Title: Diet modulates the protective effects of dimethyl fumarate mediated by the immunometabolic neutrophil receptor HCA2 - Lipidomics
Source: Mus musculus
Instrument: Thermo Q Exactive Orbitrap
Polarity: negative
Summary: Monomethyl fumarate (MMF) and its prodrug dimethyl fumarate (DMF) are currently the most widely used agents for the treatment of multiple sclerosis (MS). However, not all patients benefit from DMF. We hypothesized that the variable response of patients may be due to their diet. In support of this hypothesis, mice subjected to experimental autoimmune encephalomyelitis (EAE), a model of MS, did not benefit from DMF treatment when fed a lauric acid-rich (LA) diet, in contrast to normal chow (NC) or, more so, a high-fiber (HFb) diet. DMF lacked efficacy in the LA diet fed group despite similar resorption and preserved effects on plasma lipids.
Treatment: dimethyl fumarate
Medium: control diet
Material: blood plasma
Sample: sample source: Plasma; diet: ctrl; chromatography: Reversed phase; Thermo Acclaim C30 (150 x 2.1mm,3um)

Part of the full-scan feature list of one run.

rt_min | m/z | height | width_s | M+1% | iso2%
3.66 | 494.289 | 2.5e5 | 11 | 28 | -
3.66 | 1573.965 | 2.1e5 | 16 | 97 | 41
3.66 | 269.248 | 1.9e5 | 19 | 24 | -
3.66 | 1529.940 | 1.5e5 | 16 | 76 | 38
3.66 | 413.306 | 1.5e5 | 11 | - | -
3.66 | 1485.915 | 9.9e4 | 14 | 85 | -
3.66 | 674.185 | 7.6e4 | 20 | - | -
3.66 | 658.173 | 5.1e4 | 20 | - | -
3.66 | 676.162 | 4.6e4 | 16 | - | -
3.66 | 962.272 | 4.5e4 | 11 | - | -
3.71 | 570.172 | 5.6e5 | 21 | 38 | 8
3.71 | 602.162 | 3.3e5 | 21 | 34 | 7
3.71 | 466.294 | 1.8e5 | 14 | 25 | -
3.71 | 682.150 | 1.6e5 | 16 | 39 | -
3.71 | 507.315 | 1.0e5 | 11 | - | -
3.71 | 750.137 | 9.9e4 | 22 | 50 | -
3.71 | 1229.332 | 9.9e4 | 16 | - | -
3.71 | 699.078 | 7.7e4 | 11 | - | -
3.71 | 1441.888 | 7.3e4 | 14 | - | -
3.75 | 557.108 | 5.9e5 | 10 | - | -
3.75 | 485.069 | 5.7e5 | 13 | 22 | -
3.75 | 580.362 | 5.1e5 | 16 | 32 | -
3.75 | 520.341 | 3.4e5 | 11 | 31 | -
3.75 | 667.308 | 2.0e5 | 11 | - | -
3.75 | 462.299 | 2.0e5 | 11 | - | -
3.75 | 524.299 | 1.3e5 | 14 | - | -
3.75 | 735.296 | 1.0e5 | 11 | - | -
3.75 | 453.262 | 7.5e4 | 19 | - | -
3.75 | 271.227 | 7.5e4 | 14 | - | -
3.75 | 674.219 | 7.2e4 | 16 | - | -
3.80 | 489.306 | 1.3e5 | 14 | - | -
3.80 | 390.268 | 7.3e4 | 10 | - | -
3.84 | 535.400 | 4.8e5 | 11 | 40 | -
3.84 | 694.429 | 1.9e5 | 13 | 40 | -
3.84 | 424.285 | 1.5e5 | 9 | - | -
3.84 | 889.342 | 1.4e5 | 8 | 82 | -
3.84 | 557.382 | 1.3e5 | 11 | - | -
3.84 | 1243.669 | 1.3e5 | 8 | - | -
3.84 | 533.333 | 1.2e5 | 12 | - | -
3.84 | 295.264 | 1.1e5 | 14 | - | -
3.84 | 720.311 | 1.1e5 | 8 | - | -
3.84 | 634.409 | 1.1e5 | 11 | - | -
3.84 | 1340.715 | 9.8e4 | 8 | - | -
3.84 | 748.362 | 9.1e4 | 8 | - | -
3.84 | 909.303 | 8.9e4 | 8 | - | -
3.84 | 509.384 | 7.6e4 | 12 | - | -
3.84 | 1425.642 | 7.5e4 | 8 | - | -
3.84 | 1205.512 | 7.5e4 | 8 | - | -
3.84 | 362.166 | 6.2e4 | 14 | - | -
3.84 | 1480.689 | 6.0e4 | 8 | - | -
3.84 | 1200.672 | 5.7e4 | 24 | - | -
3.84 | 316.044 | 4.9e4 | 24 | - | -
3.87 | 772.324 | 6.7e5 | 13 | 33 | -
3.87 | 327.232 | 4.8e5 | 7 | - | -
3.87 | 705.340 | 4.8e5 | 25 | - | -
3.87 | 840.312 | 4.3e5 | 8 | - | -
3.87 | 976.287 | 1.6e5 | 16 | - | -
3.87 | 788.298 | 1.3e5 | 8 | - | -
3.87 | 339.200 | 1.2e5 | 50 | - | -
3.87 | 935.345 | 1.1e5 | 8 | - | -
3.87 | 762.296 | 1.0e5 | 8 | - | -
3.87 | 957.328 | 9.9e4 | 8 | - | -
3.87 | 1380.658 | 8.4e4 | 8 | - | -
3.87 | 1287.658 | 8.0e4 | 8 | - | -
3.87 | 297.243 | 7.8e4 | 8 | - | -
3.87 | 834.295 | 7.8e4 | 8 | - | -
3.87 | 1290.670 | 6.7e4 | 8 | - | -
3.87 | 628.318 | 6.6e4 | 8 | - | -
3.87 | 380.257 | 5.5e4 | 24 | - | -
3.90 | 1363.674 | 5.5e5 | 23 | 65 | -
3.90 | 1285.659 | 1.6e5 | 8 | - | -
3.90 | 1499.648 | 1.5e5 | 8 | 59 | -
3.93 | 1244.683 | 1.8e5 | 23 | - | -
3.96 | 1108.715 | 4.0e5 | 12 | - | -
3.96 | 2866.750 | 3.7e5 | 15 | 93 | -
3.96 | 1821.053 | 3.3e5 | 22 | 69 | -
3.96 | 1173.728 | 2.6e5 | 14 | 61 | -
3.96 | 1888.040 | 2.6e5 | 22 | - | -
3.96 | 867.359 | 2.5e5 | 23 | 54 | -
3.96 | 1175.686 | 1.9e5 | 14 | 94 | -
3.96 | 1241.715 | 1.7e5 | 23 | - | -
3.98 | 2797.764 | 6.1e5 | 10 | 165 | -
3.98 | 1081.696 | 5.6e5 | 14 | 70 | 54
3.98 | 1105.741 | 4.3e5 | 12 | 64 | -
3.98 | 2342.398 | 3.7e5 | 14 | 138 | -
3.98 | 1135.751 | 3.6e5 | 14 | 61 | -
3.98 | 1605.053 | 3.4e5 | 10 | 99 | 85
3.98 | 1700.061 | 2.5e5 | 12 | 66 | -
3.98 | 419.256 | 2.3e5 | 12 | - | -
3.98 | 568.721 | 2.3e5 | 14 | - | -
3.98 | 437.266 | 2.0e5 | 10 | - | -
3.98 | 2223.420 | 2.0e5 | 8 | - | -
3.98 | 1675.047 | 2.0e5 | 16 | - | -
3.98 | 1459.710 | 1.9e5 | 18 | 97 | -
3.98 | 293.175 | 1.9e5 | 29 | - | -
3.98 | 1836.034 | 1.4e5 | 19 | - | -
4.03 | 303.232 | 7.1e5 | 7 | - | -
4.03 | 508.308 | 7.0e5 | 10 | - | -
4.03 | 509.289 | 5.1e5 | 8 | - | -
4.03 | 1149.683 | 3.7e5 | 22 | 56 | 44
4.03 | 1673.046 | 2.9e5 | 16 | - | -
4.03 | 1203.739 | 2.7e5 | 20 | - | -
4.03 | 1914.081 | 2.6e5 | 14 | 98 | -
4.03 | 1741.029 | 1.6e5 | 19 | 126 | -
4.03 | 414.337 | 1.0e5 | 14 | - | -
4.06 | 1061.678 | 7.2e5 | 12 | 63 | -
4.06 | 1820.053 | 5.5e5 | 22 | - | -
4.06 | 1595.019 | 3.4e5 | 14 | - | -
4.06 | 1390.722 | 3.3e5 | 14 | 94 | 43
4.06 | 1642.106 | 3.2e5 | 12 | - | -
4.06 | 309.279 | 2.8e5 | 11 | - | -
4.06 | 2051.393 | 2.5e5 | 11 | - | -
4.06 | 1710.092 | 2.1e5 | 12 | - | -
4.06 | 2345.404 | 1.8e5 | 15 | - | -
4.06 | 652.323 | 1.6e5 | 22 | - | -
4.06 | 1768.051 | 1.6e5 | 16 | - | -
4.06 | 2412.393 | 1.4e5 | 14 | - | -
4.09 | 1071.660 | 6.4e5 | 8 | 56 | -
4.09 | 1887.033 | 3.6e5 | 22 | - | -
4.09 | 1364.677 | 3.3e5 | 7 | - | -
4.09 | 1458.708 | 3.1e5 | 16 | - | -
4.09 | 506.325 | 2.8e5 | 17 | 38 | -
4.09 | 1185.728 | 2.6e5 | 6 | 82 | -
4.09 | 585.351 | 2.5e5 | 23 | - | -
4.09 | 1664.012 | 2.0e5 | 8 | - | -
4.09 | 626.321 | 1.7e5 | 10 | - | -
4.13 | 772.325 | 6.5e5 | 10 | - | -
4.13 | 548.297 | 5.2e5 | 9 | - | -
4.13 | 537.416 | 4.9e5 | 7 | - | -
4.13 | 1139.648 | 3.7e5 | 7 | 47 | -
4.13 | 713.130 | 2.8e5 | 7 | - | -
4.13 | 361.163 | 2.5e5 | 26 | - | -
4.13 | 1207.637 | 2.3e5 | 5 | 64 | -
4.13 | 1431.663 | 2.2e5 | 7 | 78 | -
4.13 | 935.347 | 1.4e5 | 7 | - | -
4.13 | 762.296 | 1.3e5 | 10 | 24 | -
4.13 | 485.069 | 1.2e5 | 7 | - | -
4.16 | 840.313 | 3.9e5 | 10 | - | -
4.16 | 616.284 | 1.8e5 | 7 | - | -
4.16 | 694.309 | 1.4e5 | 10 | - | -
4.16 | 1025.317 | 8.8e4 | 7 | 61 | -
4.16 | 1093.304 | 7.3e4 | 7 | 66 | -
4.16 | 564.436 | 7.1e4 | 6 | - | -
4.16 | 1380.658 | 6.8e4 | 7 | - | -
4.16 | 570.297 | 6.1e4 | 5 | - | -
4.16 | 1020.315 | 5.8e4 | 7 | - | -
4.16 | 721.327 | 5.7e4 | 6 | - | -
4.16 | 730.354 | 5.6e4 | 6 | - | -
4.16 | 653.341 | 5.6e4 | 6 | - | -
4.16 | 856.288 | 5.3e4 | 7 | - | -
4.16 | 379.158 | 5.3e4 | 10 | - | -
4.16 | 348.224 | 4.5e4 | 6 | - | -
4.18 | 908.301 | 3.0e5 | 10 | 32 | -
4.18 | 976.288 | 2.0e5 | 9 | 41 | -
4.18 | 540.332 | 1.9e5 | 21 | - | -
4.18 | 1044.276 | 1.4e5 | 9 | 27 | -
4.18 | 830.285 | 8.1e4 | 7 | - | -
4.18 | 620.394 | 7.5e4 | 9 | 37 | -
4.18 | 884.340 | 7.0e4 | 7 | - | -
4.18 | 1377.690 | 6.4e4 | 7 | - | -
4.18 | 378.242 | 6.3e4 | 28 | - | -
4.18 | 966.259 | 6.2e4 | 9 | - | -
4.18 | 999.631 | 4.6e4 | 4 | - | -
4.18 | 888.237 | 4.3e4 | 4 | - | -
4.18 | 993.274 | 4.1e4 | 6 | - | -
4.18 | 925.287 | 3.9e4 | 9 | - | -
4.21 | 825.109 | 4.4e5 | 9 | 47 | 27
4.21 | 797.115 | 7.6e4 | 7 | 44 | -
4.21 | 1112.264 | 6.3e4 | 10 | - | -
4.21 | 369.301 | 5.9e4 | 6 | - | -
4.21 | 560.373 | 5.2e4 | 9 | - | -
4.21 | 1088.302 | 5.1e4 | 6 | - | -
4.23 | 398.234 | 1.7e5 | 8 | 29 | -
4.23 | 441.204 | 6.1e4 | 8 | - | -
4.23 | 815.081 | 5.5e4 | 9 | - | -
4.23 | 842.100 | 4.6e4 | 8 | - | -
4.23 | 481.332 | 4.5e4 | 10 | - | -
4.26 | 655.161 | 1.3e5 | 7 | 67 | 41
4.26 | 619.460 | 8.8e4 | 7 | 36 | -
4.26 | 645.132 | 4.9e4 | 7 | - | -
4.28 | 605.240 | 4.0e5 | 9 | 41 | 8
4.28 | 396.219 | 2.2e5 | 9 | 26 | -
4.28 | 627.222 | 2.2e5 | 7 | 35 | -
4.28 | 649.204 | 1.6e5 | 7 | 41 | -
4.28 | 589.449 | 1.4e5 | 11 | 40 | -
4.28 | 673.228 | 9.4e4 | 7 | 39 | -
4.28 | 492.347 | 7.1e4 | 11 | 34 | -
4.28 | 552.368 | 6.1e4 | 9 | 33 | -
4.28 | 741.216 | 5.8e4 | 7 | 39 | -
4.28 | 611.431 | 4.8e4 | 7 | 30 | -
4.28 | 1128.606 | 4.6e4 | 6 | 75 | -
4.28 | 1106.625 | 4.1e4 | 7 | 66 | -
4.28 | 875.532 | 3.9e4 | 11 | 64 | -
4.31 | 859.540 | 2.1e5 | 8 | 55 | 19
4.31 | 299.260 | 5.5e4 | 9 | - | -
4.31 | 671.186 | 5.4e4 | 7 | - | -
4.33 | 873.519 | 7.8e4 | 10 | 51 | -
4.36 | 522.323 | 2.0e5 | 10 | 34 | -
4.36 | 491.324 | 1.4e5 | 15 | 28 | 6
4.36 | 535.350 | 6.6e4 | 15 | 30 | -
